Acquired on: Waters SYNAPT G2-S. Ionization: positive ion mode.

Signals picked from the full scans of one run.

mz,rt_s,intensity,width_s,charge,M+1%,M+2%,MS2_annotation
152.071,51,4.1e3,13,-,-,-,
158.093,51,3.8e3,24,-,-,-,
170.081,51,3.8e3,13,-,-,-,
267.059,54,8.8e3,12,-,-,-,
252.073,54,3.7e3,32,-,-,-,
215.017,59,1.2e5,20,1,6,-,
367.150,59,2.5e4,20,1,20,-,
236.998,59,1.6e4,20,1,6,-,
393.983,59,1.6e4,15,-,-,-,
201.956,59,1.2e4,20,-,-,-,
423.008,59,9.9e3,15,-,-,-,
153.041,59,7.8e3,15,-,-,-,
252.972,59,4.8e3,20,-,-,-,
437.972,59,3.7e3,15,-,-,-,
139.003,62,1.0e4,16,1,11,-,
127.040,62,4.2e3,23,-,-,-,
325.054,62,4.2e3,37,-,-,-,
199.108,62,4.1e3,20,-,-,-,
160.109,66,3.4e4,15,-,-,-,
146.082,66,2.3e4,15,-,-,-,
247.129,66,8.1e3,25,-,-,-,
180.102,66,4.5e3,15,-,-,-,
407.116,66,4.4e3,15,-,-,-,
101.061,66,3.8e3,15,-,-,-,
344.059,71,1.2e4,16,-,-,-,
216.033,71,1.2e4,13,-,-,-,
262.039,71,1.1e4,13,-,-,-,
284.021,71,9.4e3,13,-,-,-,
122.097,71,9.0e3,16,-,-,-,
136.076,71,8.7e3,16,-,-,-,
204.135,71,7.0e3,16,-,-,-,
204.064,71,4.0e3,25,-,-,-,
241.155,74,3.2e4,31,1,13,1,
231.085,74,9.2e3,20,-,-,-,
185.068,74,4.1e3,16,-,-,-,
288.122,74,3.8e3,23,1,18,-,
129.055,79,4.5e3,16,-,-,-,
245.161,79,4.0e3,16,-,-,-,
136.062,79,3.6e3,16,-,-,-,
174.124,82,9.0e4,20,1,8,-,
326.087,82,2.7e4,16,-,-,-,
136.040,82,1.4e4,16,-,-,-,
330.060,82,9.3e3,16,-,-,-,
150.055,82,6.4e3,16,-,-,-,
357.104,82,4.3e3,45,-,-,-,
153.066,87,6.9e4,15,1,8,-,C7H9N2O2+
144.066,87,1.7e4,15,-,-,-,
173.079,87,7.4e3,23,-,-,-,
120.081,90,2.8e4,16,1,9,-,
343.063,90,2.7e4,16,-,-,-,
276.144,90,2.2e4,16,-,-,-,
182.068,90,1.9e4,16,-,-,-,C6H8N5O2+
239.101,90,1.3e4,16,-,-,-,
166.050,90,5.0e3,16,-,-,-,
103.055,90,3.6e3,16,-,-,-,
167.032,90,3.6e3,16,-,-,-,
257.113,94,1.3e4,15,1,12,-,
407.116,94,1.2e4,15,-,-,-,
203.082,94,1.2e4,15,-,-,-,
154.050,94,9.0e3,15,-,-,-,
218.139,94,8.5e3,12,-,-,-,
145.050,94,3.9e3,15,-,-,-,
183.052,99,2.8e5,16,-,-,-,C6H7N4O3+
180.089,99,2.6e4,36,1,7,-,
260.150,99,2.2e4,12,-,-,-,
155.057,99,1.9e4,20,-,-,-,
139.051,99,5.6e3,12,-,-,-,
125.024,99,4.6e3,20,-,-,-,
271.094,99,4.3e3,16,-,-,-,
267.004,99,4.2e3,15,-,-,-,
262.165,102,1.9e4,17,-,-,-,
150.092,102,1.4e4,17,-,-,-,C9H12NO+
249.085,102,7.4e3,17,-,-,-,
275.110,102,5.9e3,17,-,-,-,
311.074,102,5.5e3,17,-,-,-,
167.057,107,9.8e5,12,-,-,-,
290.160,107,6.5e4,17,1,13,-,
231.084,107,3.5e4,17,-,-,-,
182.079,107,1.9e4,17,-,-,-,
303.095,107,1.5e4,25,-,-,-,
217.105,107,1.0e4,21,-,-,-,
129.055,107,1.0e4,29,-,-,-,
227.103,107,8.0e3,17,-,-,-,
334.186,107,6.2e3,17,-,-,-,
165.067,107,6.2e3,17,-,-,-,
180.102,107,4.1e3,32,-,-,-,
163.061,107,3.8e3,25,-,-,-,
302.160,110,1.7e5,12,-,-,-,
120.081,110,1.1e5,17,-,-,-,C8H10N+
367.150,110,3.5e4,13,-,-,-,
181.098,110,1.7e4,20,-,-,-,
124.040,110,1.7e4,29,-,-,-,
169.098,110,1.6e4,17,-,-,-,
127.040,110,1.4e4,20,-,-,-,
401.142,110,1.2e4,12,1,22,-,
170.080,110,1.1e4,17,-,-,-,
118.087,110,1.0e4,17,-,-,-,
184.097,110,8.5e3,20,-,-,-,
256.119,110,7.9e3,20,-,-,-,
138.092,110,7.4e3,20,-,-,-,
164.107,110,7.0e3,25,-,-,-,
152.033,110,6.6e3,21,-,-,-,
353.085,110,6.5e3,25,-,-,-,
288.124,110,6.3e3,29,-,-,-,
196.097,110,4.7e3,34,-,-,-,
198.075,110,4.0e3,17,-,-,-,
197.067,115,2.5e5,16,-,-,-,
207.111,115,7.3e4,12,-,-,-,
148.113,115,3.6e4,16,-,-,-,
126.092,115,2.0e4,12,-,-,-,
171.064,115,1.9e4,16,-,-,-,
174.091,115,1.7e4,16,-,-,-,
274.165,115,1.7e4,12,-,-,-,
279.134,115,1.3e4,16,-,-,-,
253.116,115,1.2e4,29,-,-,-,
152.108,115,1.2e4,16,-,-,-,
248.095,115,1.1e4,16,-,-,-,
223.096,115,9.6e3,20,-,-,-,
213.124,115,8.1e3,20,-,-,-,
192.103,115,8.0e3,20,-,-,-,
369.082,115,7.1e3,20,-,-,-,
240.123,115,6.7e3,16,-,-,-,
194.118,115,6.2e3,20,-,-,-,
237.124,115,5.8e3,16,-,-,-,
192.066,115,5.1e3,16,-,-,-,
222.076,115,4.4e3,29,-,-,-,
269.150,115,4.3e3,41,-,-,-,
254.101,115,4.3e3,50,-,-,-,
193.049,115,4.1e3,37,-,-,-,
107.050,115,3.8e3,29,-,-,-,
381.079,115,3.7e3,25,-,-,-,
181.073,119,2.1e6,17,-,-,-,C7H9N4O2+
275.111,119,5.4e4,17,-,-,-,
132.045,119,3.3e4,12,-,-,-,
302.196,119,3.2e4,16,1,16,-,
201.124,119,2.8e4,21,-,-,-,
195.113,119,2.8e4,17,-,-,-,
314.161,119,1.3e4,17,-,-,-,
209.129,119,1.3e4,24,-,-,-,
255.134,119,1.2e4,17,-,-,-,
130.050,119,1.1e4,25,-,-,-,
277.117,119,1.0e4,25,-,-,-,
178.051,119,9.6e3,12,-,-,-,
248.131,119,8.1e3,21,-,-,-,
197.093,119,7.8e3,25,-,-,-,
283.128,119,6.7e3,20,-,-,-,
229.119,119,6.6e3,20,-,-,-,
344.207,119,6.1e3,12,-,-,-,
238.107,119,6.0e3,29,-,-,-,
224.129,119,5.1e3,21,-,-,-,
122.026,119,4.6e3,21,-,-,-,
173.057,119,4.4e3,20,-,-,-,
269.111,119,4.2e3,20,-,-,-,
172.097,119,4.1e3,20,-,-,-,
267.134,119,4.1e3,24,-,-,-,
188.071,122,4.6e5,16,-,-,-,C11H10NO2+
146.061,122,2.1e5,16,-,-,-,
316.176,122,1.6e5,12,-,-,-,
144.081,122,6.7e4,25,-,-,-,
118.066,122,6.1e4,16,-,-,-,
385.147,122,5.3e4,29,1,19,-,
205.098,122,4.4e4,16,-,-,-,
121.029,122,4.3e4,21,-,-,-,
399.126,122,3.3e4,16,1,20,-,
190.086,122,2.0e4,16,-,-,-,
235.108,122,1.9e4,12,-,-,-,
120.045,122,1.2e4,32,-,-,-,
309.142,122,1.1e4,33,-,-,-,
134.061,122,1.0e4,16,-,-,-,
123.045,122,1.0e4,16,-,-,-,
211.058,122,9.5e3,21,-,-,-,
286.140,122,8.6e3,16,-,-,-,
137.060,122,7.8e3,29,-,-,-,
212.091,122,7.6e3,34,-,-,-,
150.056,122,7.4e3,34,-,-,-,
115.055,122,7.0e3,32,-,-,-,
230.118,122,6.1e3,21,-,-,-,
167.069,122,5.8e3,16,-,-,-,
326.087,122,5.8e3,17,-,-,-,
255.085,122,5.6e3,21,-,-,-,
160.076,122,5.6e3,29,-,-,-,
139.040,122,5.1e3,21,-,-,-,
326.160,122,5.1e3,36,-,-,-,
198.113,122,5.0e3,21,-,-,-,
211.108,122,4.6e3,42,-,-,-,
111.045,122,4.2e3,21,-,-,-,
163.040,122,3.8e3,25,-,-,-,
338.087,127,4.1e4,21,1,14,-,
317.121,127,3.2e4,17,-,-,-,
162.056,127,2.7e4,17,-,-,-,
395.095,127,2.0e4,29,1,19,-,
166.087,127,1.6e4,17,-,-,-,
346.222,127,1.4e4,29,-,-,-,
210.113,127,1.1e4,21,-,-,-,
165.055,127,1.0e4,17,-,-,-,
319.136,127,9.9e3,12,-,-,-,
180.065,127,8.7e3,49,-,-,-,
325.089,127,7.0e3,12,-,-,-,
176.071,127,6.2e3,29,-,-,-,
261.124,127,5.4e3,24,-,-,-,
194.081,127,5.4e3,41,-,-,-,
153.055,127,4.6e3,32,-,-,-,
215.089,127,3.7e3,21,-,-,-,
327.141,127,3.6e3,17,-,-,-,
195.088,131,7.9e5,24,-,-,-,
360.202,131,3.9e4,17,-,-,-,
383.131,131,3.2e4,17,1,19,-,
197.129,131,2.8e4,17,-,-,-,
272.093,131,1.4e4,20,-,-,-,
391.157,131,9.1e3,17,-,-,-,
263.139,131,8.4e3,22,-,-,-,
207.100,131,6.4e3,22,-,-,-,
423.126,131,5.1e3,17,-,-,-,
109.066,131,4.6e3,20,-,-,-,
116.071,131,4.4e3,49,-,-,-,
403.156,131,4.1e3,20,-,-,-,
425.142,131,4.1e3,32,-,-,-,
379.099,131,4.0e3,29,-,-,-,
393.079,131,3.8e3,32,-,-,-,
166.123,136,3.0e4,20,-,-,-,
381.115,136,1.6e4,17,1,26,-,
439.158,136,1.2e4,22,1,25,-,
263.103,136,8.9e3,17,-,-,-,
217.098,136,7.6e3,12,-,-,-,
225.124,136,7.4e3,34,-,-,-,
407.094,136,7.4e3,22,-,-,-,
225.074,136,7.1e3,24,-,-,-,
427.157,136,6.7e3,29,-,-,-,
149.060,136,5.7e3,25,-,-,-,
231.063,136,5.3e3,24,-,-,-,
227.139,136,5.2e3,41,-,-,-,
209.116,136,4.9e3,25,-,-,-,
133.102,136,4.4e3,58,-,-,-,
219.064,136,3.8e3,32,-,-,-,
235.059,136,3.7e3,29,-,-,-,
130.051,139,6.0e5,12,1,5,-,
265.118,139,3.8e5,12,-,-,-,C13H16N2O4 [M+H]+
248.092,139,1.1e5,12,-,-,-,
129.067,139,8.0e4,17,-,-,-,
243.134,139,7.8e4,17,-,-,-,
136.076,139,7.6e4,20,-,-,-,
247.108,139,5.7e4,17,-,-,-,
147.077,139,4.7e4,17,-,-,-,
219.113,139,2.0e4,20,-,-,-,
330.191,139,2.0e4,17,-,-,-,
226.108,139,1.5e4,17,-,-,-,
220.097,139,1.5e4,12,-,-,-,
401.141,139,1.3e4,17,-,-,-,
207.065,139,7.5e3,17,-,-,-,
175.087,139,5.4e3,33,-,-,-,
174.055,139,5.4e3,17,-,-,-,
421.111,139,5.0e3,17,-,-,-,
118.066,144,3.4e5,16,-,-,-,
397.110,144,2.4e4,12,-,-,-,
123.045,144,2.1e4,16,-,-,-,
425.178,144,2.0e4,16,-,-,-,
177.055,144,1.8e4,24,-,-,-,
437.141,144,1.7e4,20,1,22,-,
241.105,144,1.6e4,32,-,-,-,
152.071,144,1.0e4,32,-,-,-,
353.084,144,9.0e3,16,-,-,-,
164.071,144,8.3e3,20,-,-,-,
145.029,144,8.2e3,12,-,-,-,
467.189,144,7.7e3,20,-,-,-,
309.132,144,5.9e3,34,-,-,-,
293.100,144,4.4e3,25,-,-,-,
246.075,144,3.9e3,34,-,-,-,
385.110,144,3.7e3,25,-,-,-,
130.066,148,1.8e4,42,1,11,-,
340.176,148,1.3e4,16,-,-,-,
423.163,148,1.2e4,20,1,23,-,
342.191,148,1.2e4,29,-,-,-,
221.079,148,1.1e4,17,-,-,-,
229.105,148,1.1e4,17,-,-,-,
147.044,148,1.1e4,20,-,-,-,
326.196,148,1.0e4,17,-,-,-,
391.100,148,9.5e3,25,-,-,-,
278.142,148,7.5e3,20,-,-,-,
395.131,148,7.4e3,25,-,-,-,
105.070,148,7.1e3,17,-,-,-,
247.131,148,4.2e3,25,-,-,-,
183.101,148,4.0e3,29,-,-,-,
163.076,148,3.9e3,44,-,-,-,
366.118,148,3.8e3,49,-,-,-,
283.115,151,9.7e4,20,-,-,-,
146.061,151,1.2e4,15,-,-,-,
237.074,151,9.1e3,15,-,-,-,
350.086,151,7.1e3,37,-,-,-,
308.150,151,6.6e3,41,-,-,-,
199.022,151,5.2e3,62,-,-,-,
318.228,151,4.9e3,15,-,-,-,
302.196,156,6.7e4,17,1,15,-,
328.176,156,2.5e4,29,-,-,-,
367.137,156,1.3e4,17,-,-,-,
239.089,156,1.3e4,17,-,-,-,
162.056,156,7.7e3,29,-,-,-,
267.121,156,7.2e3,49,-,-,-,
427.194,156,6.8e3,17,-,-,-,
269.136,156,5.2e3,24,-,-,-,
135.117,156,4.5e3,17,-,-,-,
191.106,156,4.5e3,29,-,-,-,
236.092,156,4.0e3,25,-,-,-,
225.110,160,1.0e5,17,-,-,-,
369.152,160,7.8e4,17,-,-,-,
451.121,160,9.9e3,17,-,-,-,
149.097,160,6.3e3,49,-,-,-,
135.044,160,6.2e3,29,-,-,-,
180.102,160,5.5e3,22,-,-,-,
193.122,160,3.9e3,25,-,-,-,
205.086,160,3.8e3,58,-,-,-,
374.084,165,3.3e4,17,1,18,-,
328.212,165,3.1e4,17,1,17,-,
344.206,165,2.3e4,22,-,-,-,
319.127,165,1.9e4,25,-,-,-,
211.145,165,1.1e4,24,-,-,-,
303.086,165,8.7e3,22,-,-,-,
334.092,165,7.5e3,17,-,-,-,
387.126,165,7.3e3,17,-,-,-,
260.186,165,5.6e3,37,-,-,-,
170.061,165,4.9e3,22,-,-,-,
235.170,168,3.3e4,25,1,15,-,
237.074,168,2.1e4,17,-,-,-,
451.193,168,1.1e4,17,1,24,-,
177.128,168,9.2e3,25,-,-,-,
429.211,168,8.2e3,17,-,-,-,
411.200,168,7.6e3,15,-,-,-,
179.070,168,5.8e3,17,-,-,-,
206.080,173,1.2e4,24,-,-,-,
151.076,173,6.4e3,32,-,-,-,
307.079,173,5.6e3,20,-,-,-,
109.065,173,5.6e3,20,-,-,-,
193.086,173,5.6e3,15,-,-,-,
501.101,176,4.5e3,20,-,-,-,
421.147,176,3.6e3,29,-,-,-,
272.186,180,1.2e5,15,-,-,-,
279.132,180,7.2e4,24,-,-,-,
257.150,180,6.5e4,24,-,-,-,
344.207,180,4.8e4,15,-,-,-,
397.110,180,1.6e4,20,-,-,-,
221.079,180,1.4e4,15,-,-,-,
137.060,180,1.1e4,15,-,-,-,
130.050,180,1.1e4,15,-,-,-,
240.123,180,9.1e3,17,-,-,-,
123.045,180,5.6e3,25,-,-,-,
266.104,180,5.5e3,20,-,-,-,
427.194,180,4.5e3,15,-,-,-,
239.089,185,3.5e4,20,-,-,-,
399.126,185,1.2e4,20,-,-,-,
217.159,185,5.8e3,29,-,-,-,
197.081,185,5.4e3,24,-,-,-,
367.100,185,4.2e3,12,-,-,-,
227.126,185,3.8e3,20,-,-,-,
463.157,188,8.2e3,21,-,-,-,
211.132,188,6.3e3,33,-,-,-,
265.105,188,5.5e3,40,-,-,-,
120.081,188,5.3e3,21,-,-,-,
316.212,188,4.8e3,25,-,-,-,
261.110,193,6.2e4,13,-,-,-,
203.107,193,2.7e4,21,-,-,-,C13H15O2+
157.102,193,1.9e4,21,-,-,-,C12H13+
191.071,193,1.6e4,13,-,-,-,C11H11O3+
175.112,193,6.4e3,17,-,-,-,
223.095,193,5.5e3,25,-,-,-,
291.131,197,1.1e4,21,-,-,-,
393.115,197,9.4e3,17,-,-,-,
269.150,197,6.1e3,17,-,-,-,
365.120,197,4.3e3,28,-,-,-,
330.228,201,5.2e4,15,-,-,-,
272.186,201,2.4e4,24,-,-,-,
188.071,201,9.2e3,20,-,-,-,
130.066,201,7.0e3,20,-,-,-,
118.066,201,5.0e3,15,-,-,-,
241.142,201,4.5e3,28,-,-,-,
345.152,205,4.3e4,17,-,-,-,
427.157,205,1.6e4,20,-,-,-,
483.147,205,9.3e3,25,-,-,-,
387.162,205,5.0e3,17,-,-,-,
287.146,205,4.9e3,20,-,-,-,
385.147,208,3.2e4,15,1,17,-,
239.139,208,1.5e4,28,-,-,-,
209.116,208,5.2e3,15,-,-,-,
423.162,208,5.0e3,24,-,-,-,
346.223,213,4.4e4,17,-,-,-,
411.200,213,8.0e3,13,-,-,-,
221.079,213,4.4e3,28,-,-,-,
181.086,213,4.3e3,37,-,-,-,
462.234,217,8.4e3,28,1,26,-,
225.110,217,7.3e3,17,-,-,-,
115.055,221,1.8e4,20,-,-,-,
316.212,221,5.8e3,17,-,-,-,
391.100,221,5.7e3,28,-,-,-,
349.090,225,2.4e4,17,-,-,-,
407.167,225,1.2e4,17,1,20,-,
191.143,225,5.0e3,42,-,-,-,
151.076,225,4.6e3,17,-,-,-,
471.218,225,4.6e3,20,1,21,-,
133.102,225,4.5e3,17,-,-,-,
199.021,225,4.3e3,20,-,-,-,
305.135,225,3.8e3,24,-,-,-,
421.147,230,1.1e6,12,1,18,3,C19H26NaO9+
